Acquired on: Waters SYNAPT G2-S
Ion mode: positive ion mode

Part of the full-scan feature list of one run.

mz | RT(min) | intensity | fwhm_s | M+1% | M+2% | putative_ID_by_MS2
384.234 | 8.30 | 4.7e2 | 17 | - | - |
379.255 | 8.31 | 6.7e2 | 24 | - | - |
82.998 | 8.31 | 5.1e2 | 4 | - | - |
625.316 | 8.33 | 1.7e3 | 6 | 56 | - |
124.024 | 8.33 | 9.5e2 | 28 | - | - |
252.195 | 8.33 | 6.6e2 | 19 | - | - |
254.210 | 8.35 | 6.0e2 | 15 | - | - |
367.208 | 8.37 | 1.1e3 | 8 | - | - |
236.167 | 8.47 | 7.5e2 | 31 | - | - |
1067.556 | 8.48 | 6.5e2 | 7 | - | - |
759.227 | 8.52 | 8.0e2 | 30 | - | - |
171.149 | 8.54 | 5.7e2 | 7 | - | - |
384.234 | 8.54 | 5.0e2 | 6 | - | - |
384.563 | 8.57 | 7.3e2 | 41 | - | - |
401.231 | 8.66 | 5.6e2 | 14 | - | - |
597.322 | 8.74 | 5.4e2 | 8 | - | - |
759.222 | 8.78 | 5.7e2 | 8 | - | - |
124.024 | 8.81 | 8.0e2 | 14 | - | - |
653.347 | 8.88 | 6.7e2 | 8 | - | - |
922.252 | 8.90 | 2.5e3 | 4 | - | - |
461.629 | 8.90 | 1.6e3 | 8 | - | - |
384.563 | 8.94 | 1.1e3 | 8 | - | - |
401.229 | 8.94 | 6.0e2 | 5 | - | - |
944.670 | 8.99 | 9.7e2 | 6 | - | - |
315.262 | 8.99 | 7.2e2 | 5 | - | - |
212.200 | 9.00 | 2.6e3 | 5 | - | - |
337.244 | 9.00 | 1.6e3 | 6 | - | - |
384.233 | 9.01 | 7.2e2 | 21 | - | - |
140.002 | 9.01 | 7.2e2 | 17 | - | - |
124.024 | 9.07 | 6.6e2 | 4 | - | - |
395.238 | 9.20 | 1.2e3 | 6 | - | - |
399.215 | 9.23 | 9.4e2 | 86 | - | - |
759.222 | 9.24 | 8.4e2 | 4 | - | - |
395.241 | 9.24 | 8.4e2 | 5 | - | - |
124.024 | 9.25 | 5.9e2 | 6 | - | - |
625.353 | 9.27 | 7.4e2 | 5 | - | - |
136.061 | 9.28 | 4.4e2 | 5 | - | - |
922.257 | 9.28 | 8.3e2 | 12 | - | - |
140.001 | 9.29 | 4.4e2 | 5 | - | - |
280.095 | 9.30 | 8.4e2 | 55 | - | - |
254.210 | 9.30 | 6.6e2 | 9 | - | - |
335.220 | 9.31 | 4.4e2 | 6 | - | - |
384.233 | 9.31 | 6.4e2 | 30 | - | - |
609.321 | 9.39 | 2.8e3 | 12 | - | - |
769.122 | 9.40 | 6.5e2 | 4 | - | - |
610.324 | 9.42 | 1.3e3 | 9 | - | - |
385.236 | 9.42 | 1.2e3 | 38 | - | - |
140.002 | 9.43 | 6.2e2 | 5 | - | - |
136.062 | 9.47 | 6.8e2 | 8 | - | - |
383.220 | 9.49 | 6.8e2 | 32 | - | - |
397.197 | 9.50 | 4.7e2 | 5 | - | - |
475.646 | 9.60 | 5.0e3 | 11 | 47 | - |
950.283 | 9.60 | 5.0e3 | 12 | 37 | 15 |
261.126 | 9.60 | 6.3e2 | 14 | - | - |
609.320 | 9.67 | 8.7e2 | 14 | - | - |
345.273 | 9.71 | 2.1e3 | 5 | - | - |
407.285 | 9.71 | 4.4e2 | 8 | - | - |
367.254 | 9.72 | 1.7e3 | 5 | - | - |
226.215 | 9.72 | 1.0e3 | 8 | - | - |
357.274 | 9.72 | 6.5e2 | 13 | - | - |
124.024 | 9.72 | 6.3e2 | 23 | - | - |
341.222 | 9.72 | 4.6e2 | 5 | - | - |
329.277 | 9.77 | 6.0e2 | 9 | - | - |
476.647 | 9.78 | 5.2e2 | 14 | - | - |
345.274 | 9.82 | 9.8e2 | 26 | - | - |
240.231 | 9.85 | 3.8e4 | 12 | 16 | - |
365.276 | 9.85 | 2.2e4 | 12 | 23 | - | C19H38N2O3 [M+Na]+
343.294 | 9.85 | 1.5e4 | 10 | 25 | - | C19H39N2O3+
381.249 | 9.85 | 8.9e3 | 15 | 19 | - |
707.561 | 9.85 | 2.5e3 | 6 | - | - |
384.235 | 9.85 | 5.2e2 | 19 | - | - |
301.284 | 9.92 | 6.0e3 | 13 | 17 | - |
327.231 | 9.95 | 4.4e2 | 21 | - | - |
423.267 | 10.04 | 4.7e2 | 17 | - | - |
1034.366 | 10.11 | 5.1e2 | 20 | - | - |
790.101 | 10.14 | 5.8e2 | 41 | - | - |
978.315 | 10.29 | 3.6e3 | 14 | 46 | 14 | C35H63N7O17P3S+
489.661 | 10.29 | 3.3e3 | 14 | 51 | - |
376.257 | 10.39 | 1.3e3 | 7 | - | - |
379.254 | 10.39 | 6.0e2 | 32 | - | - |
261.126 | 10.39 | 4.8e2 | 49 | - | - |
343.227 | 10.39 | 4.7e2 | 26 | - | - |
285.288 | 10.39 | 4.4e2 | 9 | - | - |
1005.329 | 10.44 | 1.9e3 | 9 | - | - |
1004.330 | 10.48 | 4.6e3 | 11 | 34 | - | C37H65N7O17P3S+
502.668 | 10.48 | 4.4e3 | 18 | 61 | - |
504.171 | 10.51 | 7.1e2 | 9 | - | - |
521.643 | 10.51 | 4.5e2 | 10 | - | - |
769.117 | 10.54 | 8.7e2 | 38 | - | - |
628.529 | 10.57 | 5.8e2 | 18 | - | - |
518.193 | 10.59 | 8.0e2 | 49 | - | - |
503.676 | 10.59 | 7.1e2 | 14 | - | - |
261.128 | 10.59 | 5.2e2 | 15 | - | - |
230.249 | 10.62 | 6.7e2 | 21 | - | - |
541.268 | 10.65 | 1.7e3 | 8 | - | - |
490.664 | 10.65 | 4.9e2 | 13 | - | - |
688.153 | 10.65 | 4.4e2 | 64 | - | - |
979.320 | 10.67 | 9.0e2 | 27 | - | - |
1030.347 | 10.70 | 8.2e3 | 14 | 41 | 20 | Linoleoyl-CoA, C39H66N7O17P3S [M+H]+
1005.320 | 10.70 | 8.2e2 | 18 | - | - |
